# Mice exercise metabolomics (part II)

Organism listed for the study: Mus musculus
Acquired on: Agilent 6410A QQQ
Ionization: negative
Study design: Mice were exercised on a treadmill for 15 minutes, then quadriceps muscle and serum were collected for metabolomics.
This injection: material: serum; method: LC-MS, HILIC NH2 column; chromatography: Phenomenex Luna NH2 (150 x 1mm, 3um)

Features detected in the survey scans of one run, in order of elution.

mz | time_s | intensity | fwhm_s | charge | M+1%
337.901 | 1083 | 9.5e2 | 9 | - | -
332.918 | 1083 | 6.8e2 | 14 | - | -
121.032 | 1084 | 7.0e2 | 28 | - | -
1040.040 | 1086 | 7.6e2 | 20 | - | -
489.279 | 1087 | 1.3e3 | 30 | - | -
449.291 | 1087 | 8.8e2 | 24 | - | -
505.280 | 1087 | 7.4e2 | 66 | - | -
290.908 | 1088 | 1.0e3 | 12 | - | -
257.820 | 1090 | 1.7e3 | 5 | - | -
370.874 | 1090 | 7.9e2 | 22 | - | -
195.033 | 1090 | 7.2e2 | 11 | - | -
155.950 | 1090 | 7.0e2 | 49 | - | -
235.924 | 1090 | 6.7e2 | 24 | - | -
330.923 | 1091 | 2.0e3 | 83 | - | -
143.111 | 1091 | 1.5e3 | 65 | - | -
257.925 | 1091 | 1.1e3 | 5 | - | -
212.930 | 1091 | 9.4e2 | 22 | - | -
325.023 | 1092 | 1.1e3 | 32 | - | -
297.827 | 1093 | 1.7e3 | 22 | - | -
311.910 | 1093 | 1.2e3 | 34 | - | -
299.822 | 1093 | 1.2e3 | 33 | - | -
313.908 | 1093 | 9.2e2 | 10 | - | -
477.268 | 1093 | 8.2e2 | 78 | - | -
276.933 | 1093 | 8.2e2 | 17 | - | -
209.936 | 1094 | 2.1e3 | 19 | - | -
635.358 | 1094 | 1.3e3 | 33 | - | -
134.897 | 1095 | 1.3e3 | 9 | - | -
261.060 | 1095 | 1.2e3 | 19 | - | -
1040.036 | 1095 | 8.2e2 | 90 | - | -
260.921 | 1095 | 7.3e2 | 23 | - | -
285.102 | 1096 | 1.0e3 | 16 | - | -
433.298 | 1098 | 1.3e3 | 72 | - | -
365.892 | 1098 | 8.7e2 | 60 | - | -
880.023 | 1098 | 8.0e2 | 28 | - | -
221.843 | 1098 | 7.8e2 | 13 | - | -
444.242 | 1098 | 7.7e2 | 23 | - | -
338.898 | 1099 | 9.0e2 | 14 | - | -
293.894 | 1099 | 7.3e2 | 30 | - | -
314.910 | 1100 | 1.6e3 | 62 | - | -
174.964 | 1100 | 1.2e3 | 8 | - | -
299.826 | 1100 | 1.1e3 | 32 | - | -
332.923 | 1100 | 7.6e2 | 16 | - | -
449.291 | 1100 | 6.8e2 | 36 | - | -
366.892 | 1101 | 1.7e3 | 60 | - | -
335.905 | 1101 | 1.3e3 | 64 | - | -
176.049 | 1101 | 1.3e3 | 16 | - | -
159.848 | 1101 | 7.1e2 | 21 | - | -
194.909 | 1102 | 2.0e3 | 35 | - | -
214.919 | 1102 | 1.8e3 | 24 | - | -
257.823 | 1102 | 1.4e3 | 12 | - | -
249.040 | 1103 | 1.7e3 | 28 | - | -
311.914 | 1103 | 1.2e3 | 11 | - | -
442.871 | 1104 | 8.7e2 | 93 | - | -
198.958 | 1106 | 1.0e3 | 19 | - | -
209.066 | 1106 | 6.9e2 | 13 | - | -
270.903 | 1107 | 9.6e2 | 11 | - | -
396.868 | 1108 | 1.7e3 | 61 | - | -
290.907 | 1109 | 9.9e2 | 15 | - | -
143.112 | 1109 | 9.3e2 | 14 | - | -
339.039 | 1109 | 7.1e2 | 7 | - | -
173.962 | 1110 | 1.5e3 | 22 | - | -
261.060 | 1110 | 1.0e3 | 16 | - | -
219.851 | 1110 | 1.0e3 | 10 | - | -
115.080 | 1110 | 9.6e2 | 32 | - | -
313.912 | 1110 | 9.0e2 | 28 | - | -
440.875 | 1110 | 8.6e2 | 30 | - | -
488.285 | 1110 | 8.4e2 | 20 | - | -
257.821 | 1111 | 1.5e3 | 13 | - | -
249.039 | 1111 | 1.4e3 | 17 | - | -
314.913 | 1111 | 1.4e3 | 11 | - | -
352.858 | 1111 | 6.9e2 | 20 | - | -
503.280 | 1113 | 1.7e3 | 50 | - | -
174.959 | 1113 | 1.4e3 | 11 | - | -
289.912 | 1113 | 1.3e3 | 36 | - | -
259.925 | 1113 | 1.0e3 | 32 | - | -
274.887 | 1113 | 1.0e3 | 22 | - | -
212.932 | 1113 | 7.8e2 | 11 | - | -
211.940 | 1113 | 7.5e2 | 17 | - | -
209.936 | 1114 | 1.9e3 | 12 | - | -
196.907 | 1114 | 1.7e3 | 22 | - | -
285.100 | 1114 | 8.2e2 | 7 | - | -
259.821 | 1114 | 7.2e2 | 18 | - | -
515.286 | 1115 | 7.5e2 | 22 | - | -
489.283 | 1116 | 1.4e3 | 27 | - | -
297.824 | 1117 | 1.5e3 | 9 | - | -
193.057 | 1117 | 6.8e2 | 35 | - | -
199.810 | 1118 | 1.4e3 | 27 | - | -
134.897 | 1118 | 1.4e3 | 12 | - | -
257.928 | 1118 | 1.3e3 | 29 | - | -
501.268 | 1118 | 9.0e2 | 52 | - | -
635.352 | 1118 | 8.4e2 | 12 | - | -
208.074 | 1118 | 7.6e2 | 13 | - | -
179.032 | 1119 | 1.2e3 | 7 | - | -
221.844 | 1119 | 8.5e2 | 17 | - | -
431.116 | 1120 | 1.8e3 | 8 | - | -
134.044 | 1120 | 1.3e3 | 9 | - | -
416.111 | 1120 | 1.2e3 | 9 | - | -
294.003 | 1120 | 1.0e3 | 14 | - | -
450.954 | 1120 | 6.9e2 | 11 | - | -
157.129 | 1121 | 1.8e3 | 32 | - | -
196.038 | 1121 | 1.7e3 | 9 | - | -
134.040 | 1121 | 1.6e3 | 9 | - | -
255.825 | 1121 | 1.5e3 | 11 | - | -
411.079 | 1121 | 1.3e3 | 7 | - | -
373.976 | 1121 | 1.2e3 | 14 | - | -
293.998 | 1121 | 1.2e3 | 9 | - | -
455.972 | 1121 | 8.3e2 | 7 | - | -
504.288 | 1121 | 7.3e2 | 12 | - | -
635.360 | 1122 | 1.0e3 | 64 | 1 | 40
425.095 | 1122 | 7.2e2 | 11 | - | -
534.948 | 1122 | 6.9e2 | 5 | - | -
371.983 | 1123 | 1.3e3 | 11 | - | -
461.275 | 1123 | 1.2e3 | 168 | - | -
176.058 | 1123 | 8.5e2 | 7 | - | -
332.925 | 1123 | 7.7e2 | 6 | - | -
260.929 | 1123 | 7.6e2 | 10 | - | -
331.928 | 1123 | 7.1e2 | 12 | - | -
136.946 | 1125 | 1.8e3 | 7 | - | -
311.918 | 1125 | 8.8e2 | 7 | - | -
440.882 | 1125 | 8.8e2 | 8 | - | -
313.916 | 1125 | 8.0e2 | 10 | - | -
276.939 | 1125 | 7.8e2 | 9 | - | -
370.875 | 1125 | 6.6e2 | 18 | - | -
325.029 | 1126 | 1.0e3 | 11 | - | -
274.891 | 1126 | 8.8e2 | 7 | - | -
334.157 | 1126 | 6.9e2 | 4 | - | -
261.061 | 1129 | 8.8e2 | 7 | - | -
449.294 | 1129 | 6.7e2 | 8 | - | -
310.907 | 1130 | 2.0e3 | 6 | - | -
136.941 | 1130 | 1.7e3 | 6 | - | -
152.991 | 1130 | 1.1e3 | 7 | - | -
417.092 | 1130 | 8.0e2 | 15 | - | -
129.023 | 1130 | 7.5e2 | 5 | - | -
285.106 | 1131 | 9.0e2 | 13 | - | -
259.923 | 1131 | 8.5e2 | 7 | - | -
371.977 | 1131 | 6.9e2 | 11 | - | -
293.894 | 1131 | 6.6e2 | 6 | - | -
174.958 | 1132 | 1.3e3 | 10 | - | -
433.298 | 1132 | 1.3e3 | 50 | 1 | 35
365.891 | 1132 | 6.8e2 | 19 | - | -
59.017 | 1132 | 6.6e2 | 18 | - | -
195.815 | 1133 | 2.0e3 | 12 | - | -
162.842 | 1133 | 2.0e3 | 45 | - | -
396.867 | 1133 | 1.8e3 | 10 | - | -
314.908 | 1133 | 1.3e3 | 11 | - | -
176.050 | 1133 | 1.0e3 | 7 | - | -
212.937 | 1133 | 6.7e2 | 14 | - | -
157.127 | 1134 | 1.7e3 | 39 | - | -
211.935 | 1134 | 1.3e3 | 14 | - | -
332.917 | 1134 | 8.6e2 | 7 | - | -
335.904 | 1137 | 1.2e3 | 12 | - | -
444.246 | 1137 | 8.2e2 | 47 | - | -
136.939 | 1138 | 1.8e3 | 8 | - | -
194.915 | 1138 | 1.7e3 | 11 | - | -
143.115 | 1138 | 9.9e2 | 12 | - | -
261.067 | 1138 | 9.1e2 | 10 | - | -
164.843 | 1138 | 7.2e2 | 9 | - | -
194.910 | 1139 | 1.9e3 | 36 | - | -
209.069 | 1139 | 7.3e2 | 20 | - | -
257.930 | 1140 | 1.3e3 | 6 | - | -
268.905 | 1140 | 1.1e3 | 35 | - | -
219.850 | 1140 | 1.1e3 | 27 | - | -
156.951 | 1140 | 7.1e2 | 19 | - | -
160.847 | 1141 | 1.8e3 | 17 | - | -
314.912 | 1141 | 1.7e3 | 20 | - | -
335.909 | 1141 | 1.1e3 | 7 | - | -
331.927 | 1141 | 7.1e2 | 8 | - | -
377.999 | 1141 | 6.6e2 | 12 | - | -
257.825 | 1142 | 1.5e3 | 11 | - | -
134.898 | 1142 | 1.4e3 | 20 | - | -
249.045 | 1142 | 1.3e3 | 14 | - | -
289.915 | 1142 | 1.3e3 | 14 | - | -
299.823 | 1142 | 1.2e3 | 32 | - | -
171.139 | 1142 | 1.1e3 | 11 | - | -
285.102 | 1142 | 9.9e2 | 28 | - | -
489.280 | 1143 | 1.3e3 | 44 | - | -
198.963 | 1143 | 1.1e3 | 9 | - | -
276.938 | 1143 | 8.0e2 | 23 | - | -
474.845 | 1143 | 7.2e2 | 71 | - | -
338.899 | 1144 | 1.1e3 | 44 | - | -
463.265 | 1144 | 6.7e2 | 18 | - | -
195.818 | 1145 | 2.0e3 | 6 | - | -
136.943 | 1145 | 1.8e3 | 6 | - | -
174.961 | 1145 | 1.4e3 | 24 | - | -
196.909 | 1145 | 1.4e3 | 20 | - | -
272.890 | 1145 | 1.3e3 | 7 | - | -
176.052 | 1145 | 1.1e3 | 7 | - | -
501.267 | 1145 | 1.0e3 | 29 | - | -
313.911 | 1145 | 1.0e3 | 18 | - | -
235.187 | 1145 | 7.3e2 | 8 | - | -
136.938 | 1146 | 2.1e3 | 29 | - | -
59.016 | 1146 | 9.4e2 | 25 | - | -
505.274 | 1146 | 8.6e2 | 20 | - | -
352.860 | 1146 | 7.1e2 | 25 | - | -
214.918 | 1147 | 1.6e3 | 45 | - | -
164.839 | 1147 | 9.7e2 | 18 | - | -
211.938 | 1147 | 9.0e2 | 15 | - | -
335.905 | 1148 | 1.5e3 | 29 | - | -
440.875 | 1148 | 9.6e2 | 45 | - | -
212.933 | 1148 | 7.4e2 | 6 | - | -
283.267 | 1149 | 1.8e3 | 32 | 1 | 16
255.826 | 1149 | 1.7e3 | 33 | - | -
274.884 | 1149 | 1.1e3 | 11 | - | -
332.917 | 1150 | 1.2e3 | 19 | - | -
378.998 | 1152 | 1.1e3 | 10 | - | -
115.080 | 1152 | 1.0e3 | 27 | - | -
134.901 | 1152 | 9.9e2 | 9 | - | -
208.074 | 1153 | 8.0e2 | 14 | - | -
199.809 | 1154 | 1.6e3 | 45 | - | -
227.951 | 1155 | 1.8e3 | 9 | - | -
419.921 | 1155 | 6.9e2 | 6 | - | -
199.807 | 1156 | 1.5e3 | 21 | - | -
294.995 | 1156 | 1.0e3 | 14 | - | -
479.890 | 1156 | 9.8e2 | 9 | - | -
156.944 | 1157 | 1.4e3 | 11 | - | -
173.958 | 1157 | 1.4e3 | 19 | - | -
705.991 | 1157 | 7.7e2 | 24 | - | -
164.839 | 1157 | 7.2e2 | 11 | - | -
143.110 | 1158 | 1.2e3 | 43 | - | -
461.269 | 1158 | 8.4e2 | 15 | - | -
248.975 | 1159 | 2.0e3 | 19 | - | -
257.824 | 1159 | 1.5e3 | 6 | - | -
198.956 | 1159 | 1.2e3 | 32 | - | -
256.240 | 1159 | 7.7e2 | 14 | - | -
958.972 | 1160 | 1.3e3 | 238 | - | -
313.914 | 1160 | 9.8e2 | 14 | - | -
209.068 | 1160 | 6.8e2 | 11 | - | -
414.879 | 1160 | 6.7e2 | 26 | - | -
290.908 | 1161 | 1.1e3 | 24 | - | -
330.921 | 1162 | 2.1e3 | 47 | - | -
155.949 | 1162 | 1.0e3 | 15 | - | -
395.870 | 1162 | 7.5e2 | 48 | - | -
365.893 | 1162 | 7.1e2 | 24 | - | -
294.894 | 1162 | 6.6e2 | 29 | - | -
174.957 | 1163 | 2.0e3 | 27 | - | -
272.886 | 1163 | 1.5e3 | 26 | - | -
343.999 | 1163 | 6.7e2 | 13 | - | -
283.267 | 1164 | 1.7e3 | 12 | 1 | 29
311.910 | 1164 | 1.2e3 | 10 | - | -
259.819 | 1164 | 7.6e2 | 9 | - | -
212.931 | 1164 | 7.0e2 | 12 | - | -
474.842 | 1165 | 9.6e2 | 20 | - | -
488.285 | 1165 | 9.3e2 | 34 | - | -
211.934 | 1165 | 8.7e2 | 20 | - | -
433.293 | 1166 | 1.3e3 | 7 | - | -
176.047 | 1166 | 1.0e3 | 29 | - | -
310.904 | 1167 | 2.1e3 | 29 | - | -
325.020 | 1167 | 9.7e2 | 9 | - | -
299.821 | 1167 | 9.4e2 | 17 | - | -
366.890 | 1168 | 1.6e3 | 27 | - | -
196.908 | 1168 | 1.6e3 | 8 | - | -
337.904 | 1168 | 1.3e3 | 45 | - | -
259.924 | 1168 | 1.2e3 | 20 | - | -
426.025 | 1168 | 9.3e2 | 10 | - | -
318.891 | 1168 | 8.4e2 | 7 | - | -
337.900 | 1169 | 1.3e3 | 14 | - | -
313.909 | 1169 | 1.0e3 | 17 | - | -
477.267 | 1169 | 9.2e2 | 50 | - | -
193.057 | 1169 | 8.2e2 | 34 | - | -
855.977 | 1169 | 6.6e2 | 39 | - | -
171.141 | 1170 | 8.1e2 | 16 | - | -
449.291 | 1170 | 6.8e2 | 38 | - | -
289.912 | 1171 | 1.3e3 | 28 | - | -
293.893 | 1171 | 7.4e2 | 4 | - | -
314.909 | 1172 | 1.6e3 | 29 | - | -
160.843 | 1172 | 1.6e3 | 5 | - | -
311.913 | 1172 | 1.3e3 | 8 | - | -
352.859 | 1172 | 8.8e2 | 16 | - | -
221.846 | 1172 | 7.8e2 | 19 | - | -
487.286 | 1182 | 2.2e3 | 158 | - | -
501.270 | 1184 | 7.3e2 | 4 | - | -
332.921 | 1185 | 1.3e3 | 33 | - | -
196.911 | 1185 | 1.3e3 | 12 | - | -
260.927 | 1185 | 1.0e3 | 10 | - | -
256.241 | 1185 | 7.2e2 | 17 | - | -
293.898 | 1185 | 7.1e2 | 13 | - | -
489.281 | 1186 | 1.3e3 | 42 | - | -
343.995 | 1186 | 9.1e2 | 7 | - | -
196.906 | 1187 | 1.6e3 | 27 | - | -
461.270 | 1187 | 9.7e2 | 21 | - | -
488.284 | 1187 | 9.5e2 | 45 | - | -
449.290 | 1187 | 7.7e2 | 28 | - | -
186.976 | 1187 | 6.6e2 | 12 | - | -
297.828 | 1188 | 1.6e3 | 12 | - | -
325.024 | 1188 | 1.0e3 | 8 | - | -
635.360 | 1188 | 9.8e2 | 30 | - | -
164.842 | 1188 | 6.8e2 | 10 | - | -
314.908 | 1189 | 1.4e3 | 6 | - | -
198.956 | 1189 | 9.4e2 | 17 | - | -
366.890 | 1190 | 1.6e3 | 68 | - | -
272.890 | 1190 | 1.3e3 | 10 | - | -
134.899 | 1190 | 1.1e3 | 19 | - | -
285.105 | 1190 | 1.0e3 | 24 | - | -
156.951 | 1190 | 7.3e2 | 12 | - | -
194.911 | 1191 | 1.8e3 | 42 | - | -
191.025 | 1191 | 1.7e3 | 13 | - | -
488.292 | 1191 | 8.9e2 | 13 | - | -
365.892 | 1192 | 8.0e2 | 115 | - | -
116.966 | 1192 | 6.6e2 | 20 | - | -
433.300 | 1193 | 1.2e3 | 16 | - | -
259.927 | 1193 | 1.1e3 | 13 | - | -
997.009 | 1193 | 8.1e2 | 33 | - | -
193.059 | 1193 | 7.0e2 | 15 | - | -
173.960 | 1194 | 1.5e3 | 20 | - | -
261.061 | 1194 | 1.1e3 | 15 | - | -
272.885 | 1195 | 1.3e3 | 14 | - | -
372.976 | 1195 | 1.0e3 | 13 | - | -
325.019 | 1195 | 9.6e2 | 14 | - | -
501.269 | 1195 | 6.9e2 | 34 | - | -
331.921 | 1195 | 6.9e2 | 19 | - | -
255.827 | 1196 | 1.8e3 | 20 | - | -
191.024 | 1196 | 1.6e3 | 40 | - | -
197.041 | 1196 | 1.2e3 | 14 | - | -
171.143 | 1196 | 9.0e2 | 19 | - | -
283.267 | 1197 | 1.7e3 | 20 | - | -
338.898 | 1197 | 1.2e3 | 26 | - | -
134.894 | 1197 | 1.0e3 | 12 | - | -
193.055 | 1197 | 8.9e2 | 10 | - | -
143.110 | 1198 | 1.2e3 | 20 | - | -
212.934 | 1198 | 6.8e2 | 9 | - | -
162.843 | 1199 | 1.6e3 | 18 | - | -
474.843 | 1199 | 9.9e2 | 19 | - | -
299.824 | 1200 | 1.4e3 | 23 | - | -
219.851 | 1200 | 1.3e3 | 14 | - | -
344.005 | 1200 | 1.2e3 | 16 | - | -
297.823 | 1201 | 1.4e3 | 11 | - | -
155.949 | 1201 | 1.0e3 | 17 | - | -
164.838 | 1201 | 9.5e2 | 39 | - | -
372.972 | 1201 | 9.1e2 | 17 | - | -
378.991 | 1201 | 6.6e2 | 8 | - | -
270.940 | 1202 | 6.6e2 | 20 | - | -
160.844 | 1203 | 1.9e3 | 20 | - | -
199.808 | 1203 | 1.4e3 | 70 | - | -
433.298 | 1203 | 1.2e3 | 94 | - | -
513.298 | 1203 | 6.8e2 | 25 | - | -
268.906 | 1204 | 1.2e3 | 29 | - | -
219.847 | 1204 | 1.1e3 | 23 | - | -
116.968 | 1204 | 7.7e2 | 9 | - | -
310.901 | 1205 | 2.2e3 | 6 | - | -
433.302 | 1205 | 1.1e3 | 14 | - | -
444.242 | 1205 | 7.5e2 | 50 | - | -
248.974 | 1206 | 1.6e3 | 44 | - | -
173.963 | 1208 | 1.6e3 | 4 | - | -
162.845 | 1208 | 1.5e3 | 9 | - | -
398.866 | 1208 | 9.0e2 | 68 | - | -
294.893 | 1208 | 7.9e2 | 25 | - | -
293.898 | 1208 | 7.2e2 | 9 | - | -
329.927 | 1208 | 6.7e2 | 27 | - | -
396.870 | 1209 | 2.2e3 | 9 | - | -
272.889 | 1209 | 1.3e3 | 16 | - | -
197.046 | 1209 | 1.0e3 | 7 | - | -
134.898 | 1209 | 1.0e3 | 20 | - | -
208.075 | 1209 | 8.8e2 | 19 | - | -
156.951 | 1209 | 6.7e2 | 13 | - | -
214.919 | 1210 | 1.7e3 | 15 | - | -
212.934 | 1210 | 8.2e2 | 17 | - | -
211.938 | 1210 | 8.0e2 | 23 | - | -
505.273 | 1210 | 6.8e2 | 10 | - | -
283.270 | 1211 | 1.6e3 | 22 | - | -
176.048 | 1211 | 1.2e3 | 24 | - | -
474.848 | 1211 | 1.0e3 | 22 | - | -
331.922 | 1211 | 8.5e2 | 16 | - | -
261.059 | 1213 | 1.0e3 | 60 | - | -
370.873 | 1213 | 1.0e3 | 53 | - | -
155.951 | 1213 | 8.7e2 | 28 | - | -
255.827 | 1214 | 1.5e3 | 25 | - | -
268.903 | 1214 | 1.0e3 | 18 | - | -
299.822 | 1215 | 1.3e3 | 33 | - | -
461.271 | 1215 | 1.3e3 | 6 | - | -
325.022 | 1216 | 8.4e2 | 16 | - | -
635.359 | 1216 | 8.4e2 | 71 | 1 | 46
160.844 | 1217 | 1.6e3 | 11 | - | -
397.869 | 1217 | 8.9e2 | 30 | - | -
293.892 | 1217 | 7.9e2 | 11 | - | -
195.814 | 1218 | 2.0e3 | 42 | - | -
272.886 | 1218 | 1.6e3 | 18 | 1 | 27
156.947 | 1219 | 7.4e2 | 14 | - | -
259.821 | 1219 | 6.7e2 | 13 | - | -
461.275 | 1221 | 1.1e3 | 26 | - | -
173.960 | 1222 | 1.7e3 | 14 | - | -
174.959 | 1222 | 1.7e3 | 46 | - | -
311.910 | 1223 | 1.4e3 | 43 | - | -
285.100 | 1223 | 8.3e2 | 23 | - | -
221.846 | 1223 | 7.1e2 | 16 | - | -
157.125 | 1224 | 1.6e3 | 39 | - | -
332.917 | 1224 | 1.2e3 | 32 | - | -
352.861 | 1224 | 8.7e2 | 35 | - | -
370.868 | 1224 | 7.8e2 | 10 | - | -
293.896 | 1225 | 7.3e2 | 12 | - | -
503.278 | 1226 | 1.5e3 | 122 | - | -
290.911 | 1226 | 1.1e3 | 65 | - | -
171.140 | 1226 | 9.0e2 | 15 | - | -
505.280 | 1226 | 8.2e2 | 24 | - | -
414.878 | 1226 | 7.6e2 | 50 | - | -
518.851 | 1226 | 7.4e2 | 50 | - | -
337.901 | 1228 | 1.5e3 | 37 | - | -
219.852 | 1228 | 1.0e3 | 8 | - | -
115.081 | 1228 | 9.7e2 | 54 | - | -
1040.037 | 1228 | 8.4e2 | 190 | - | -
155.953 | 1228 | 8.4e2 | 9 | - | -
